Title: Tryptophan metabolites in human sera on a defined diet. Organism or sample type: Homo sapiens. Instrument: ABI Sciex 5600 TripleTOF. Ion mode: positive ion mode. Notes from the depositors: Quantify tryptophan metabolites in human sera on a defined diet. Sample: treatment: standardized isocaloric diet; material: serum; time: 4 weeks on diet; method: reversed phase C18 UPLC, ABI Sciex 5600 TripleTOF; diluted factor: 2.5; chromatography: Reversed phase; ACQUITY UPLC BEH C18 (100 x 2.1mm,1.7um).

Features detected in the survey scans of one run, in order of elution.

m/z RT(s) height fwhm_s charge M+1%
154.981 9 1.8e2 21 - -
109.075 9 8.1e1 7 - -
172.879 9 7.4e1 14 - -
113.070 19 9.2e1 23 - -
158.018 21 8.4e1 23 - -
464.498 23 2.7e2 14 - -
129.983 23 2.0e2 14 - -
158.132 23 1.9e2 11 - -
131.964 23 1.8e2 11 - -
279.127 23 1.8e2 18 - -
213.946 23 1.7e2 25 - -
180.084 23 1.7e2 9 - -
183.130 23 1.6e2 16 - -
243.912 23 1.5e2 18 - -
367.347 23 1.4e2 14 - -
341.138 23 1.3e2 14 - -
141.107 23 1.3e2 14 - -
193.938 23 1.2e2 30 - -
286.954 23 1.2e2 21 - -
281.087 23 1.2e2 23 - -
111.092 23 1.1e2 11 - -
155.018 23 1.1e2 21 - -
116.982 23 1.0e2 11 - -
187.978 23 1.0e2 23 - -
184.982 23 9.5e1 14 - -
196.908 23 9.2e1 25 - -
172.012 23 8.6e1 18 - -
139.090 23 7.8e1 18 - -
155.123 23 6.7e1 18 - -
96.670 23 6.0e1 30 - -
133.962 23 5.7e1 23 - -
69.998 25 1.2e2 25 - -
84.003 25 1.0e2 30 - -
214.918 25 6.6e1 9 - -
68.998 25 6.0e1 32 - -
143.004 28 2.1e2 14 - -
234.118 28 2.1e2 21 - -
260.966 28 1.8e2 14 - -
218.953 28 1.7e2 28 - -
230.917 28 1.3e2 18 - -
95.056 28 1.2e2 14 - -
147.965 28 1.1e2 21 - -
90.514 28 1.1e2 14 - -
156.116 28 1.0e2 16 - -
260.916 28 9.7e1 9 - -
197.929 28 9.3e1 16 - -
217.028 28 8.8e1 18 - -
138.068 28 8.8e1 11 - -
148.113 28 7.3e1 16 - -
133.943 28 6.9e1 30 - -
160.149 28 5.7e1 28 - -
176.999 30 1.1e2 14 - -
125.977 30 7.9e1 16 - -
225.284 32 6.3e2 16 1 11
131.131 32 2.6e2 9 - -
200.097 32 2.0e2 14 - -
115.098 32 2.0e2 7 - -
372.146 32 1.8e2 11 - -
153.142 32 1.7e2 9 - -
253.211 32 1.5e2 23 - -
122.092 32 1.4e2 18 - -
137.074 32 1.1e2 16 - -
155.195 32 1.0e2 9 - -
60.085 32 7.1e1 16 - -
150.093 32 5.6e1 12 - -
79.005 35 5.6e1 18 - -
56.968 37 4.1e2 9 - -
125.997 37 2.7e2 9 - -
247.923 37 1.6e2 16 - -
313.183 37 1.5e2 11 - -
383.342 37 1.0e2 14 - -
381.328 37 1.0e2 25 - -
132.977 37 7.6e1 18 - -
82.020 39 1.2e3 9 - -
84.966 39 1.0e3 9 - -
53.021 39 8.8e2 7 - -
111.019 39 8.5e2 9 - -
67.026 39 4.3e2 9 - -
68.987 39 4.1e2 7 - -
182.981 39 3.2e2 7 - -
114.998 39 2.7e2 7 - -
188.195 39 1.9e2 11 - -
275.922 42 4.7e2 16 - -
146.179 42 1.3e2 11 - -
166.102 42 6.5e1 37 - -
288.955 44 1.2e3 12 - -
177.079 44 7.5e2 21 - -
84.087 44 7.5e2 11 - -
169.112 44 6.9e2 23 - -
110.081 44 6.4e2 14 - -
340.973 44 6.3e2 9 - -
192.098 44 4.1e2 14 - -
274.974 44 3.7e2 14 - -
309.203 44 3.1e2 14 - -
356.952 44 2.8e2 12 - -
161.145 44 2.4e2 12 - -
239.116 44 2.2e2 14 - -
331.187 44 2.1e2 12 - -
203.172 44 1.8e2 12 - -
133.110 44 1.6e2 14 - -
